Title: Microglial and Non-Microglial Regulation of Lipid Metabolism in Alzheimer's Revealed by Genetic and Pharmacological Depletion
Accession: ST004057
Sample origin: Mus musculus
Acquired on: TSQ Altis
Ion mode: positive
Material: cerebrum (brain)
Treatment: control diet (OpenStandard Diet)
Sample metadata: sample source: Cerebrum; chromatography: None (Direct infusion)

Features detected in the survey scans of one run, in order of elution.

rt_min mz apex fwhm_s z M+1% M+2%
0.70 639.9 1.5e5 19 - - -
0.70 611.0 1.4e5 9 - - -
0.72 727.8 2.2e5 15 - - -
0.72 867.9 2.0e5 19 - - -
0.72 646.9 1.9e5 11 - - -
0.73 667.2 1.9e5 6 - - -
0.73 889.1 1.7e5 6 - - -
0.77 998.6 2.1e5 11 - - -
0.77 860.2 2.1e5 9 - - -
0.77 965.6 2.0e5 9 - - -
0.77 522.3 1.5e5 32 - - -
0.78 975.0 2.2e5 263 - - -
0.80 927.4 1.9e5 6 - - -
0.82 665.1 2.1e5 258 - - -
0.82 671.8 2.1e5 7 - - -
0.82 666.0 1.8e5 24 - - -
0.83 558.6 2.1e5 19 - - -
0.83 959.2 2.1e5 18 - - -
0.83 578.5 2.0e5 16 - - -
0.83 539.6 1.4e5 11 - - -
0.87 685.2 2.2e5 7 - - -
0.87 656.3 1.9e5 4 - - -
0.89 706.9 2.2e5 16 - - -
0.89 698.2 2.1e5 257 - - -
0.89 564.2 1.6e5 30 - - -
0.89 592.3 1.5e5 8 - - -
0.90 565.5 2.0e5 14 - - -
0.90 902.0 1.8e5 10 - - -
0.92 720.1 2.0e5 10 - - -
0.92 663.1 1.9e5 15 - - -
0.92 925.1 1.9e5 255 - - -
0.94 651.7 2.2e5 24 - - -
0.94 898.0 1.5e5 6 - - -
0.95 628.0 1.8e5 252 - - -
0.95 622.9 1.8e5 13 - - -
0.95 554.3 1.7e5 11 - - -
0.97 612.8 2.2e5 251 - - -
0.99 874.2 2.1e5 247 - - -
5.02 686.9 1.9e5 245 - - -
5.04 978.6 2.2e5 250 - - -
5.08 952.6 2.2e5 250 - - -
5.08 935.9 2.1e5 249 - - -
5.08 950.1 1.9e5 251 - - -
5.08 890.9 1.8e5 6 - - -
5.08 685.2 1.3e5 7 - - -
5.09 951.3 2.2e5 269 - - -
5.09 641.1 1.5e5 5 - - -
5.10 871.2 2.1e5 249 - - -
5.12 617.8 2.0e5 7 - - -
5.12 664.1 1.9e5 12 - - -
5.13 909.3 2.2e5 272 - - -
5.13 876.1 2.0e5 255 - - -
5.13 889.1 1.9e5 7 - - -
5.13 940.2 1.9e5 6 - - -
5.13 665.1 1.8e5 9 - - -
5.13 668.2 1.8e5 7 - - -
5.14 989.4 2.2e5 5 - - -
5.16 928.4 2.2e5 20 - - -
5.16 865.1 2.1e5 8 - - -
5.16 627.8 1.7e5 6 - - -
5.16 626.7 1.4e5 258 - - -
5.17 638.9 1.6e5 6 - - -
5.18 875.1 1.8e5 8 - - -
5.20 649.1 2.1e5 20 - - -
5.20 702.0 2.0e5 13 - - -
5.20 950.0 1.9e5 9 - - -
5.20 902.3 1.8e5 21 - - -
5.22 918.5 2.2e5 10 - - -
5.22 965.2 2.0e5 15 - - -
5.22 606.6 1.9e5 10 - - -
5.22 874.1 1.8e5 7 - - -
5.22 625.8 1.5e5 256 - - -
5.24 625.1 1.5e5 8 - - -
5.25 869.2 2.2e5 7 - - -
5.25 913.2 1.9e5 6 - - -
5.26 933.0 2.1e5 3 - - -
5.26 643.9 1.8e5 8 - - -
5.26 923.2 1.5e5 3 - - -
5.28 873.3 2.1e5 12 - - -
5.28 656.1 1.9e5 6 - - -
5.28 907.1 1.9e5 17 - - -
5.28 663.1 1.7e5 5 - - -
5.29 654.6 1.9e5 6 - - -
5.30 657.1 2.0e5 8 - - -
5.32 686.1 1.8e5 9 - - -
5.32 933.4 1.5e5 3 - - -
5.33 881.3 2.1e5 8 - - -
5.34 637.2 2.1e5 14 - - -
5.34 935.4 1.8e5 14 - - -
5.36 877.1 2.2e5 5 - - -
5.36 703.1 1.9e5 14 - - -
5.37 905.0 2.2e5 6 - - -
5.38 994.7 2.2e5 23 - - -
5.38 644.5 2.1e5 23 - - -
5.38 635.5 2.1e5 26 - - -
5.38 968.4 2.1e5 11 - - -
5.38 622.2 1.9e5 13 - - -
5.40 618.8 1.6e5 6 - - -
5.40 638.2 1.5e5 15 - - -
5.40 927.1 1.4e5 12 - - -
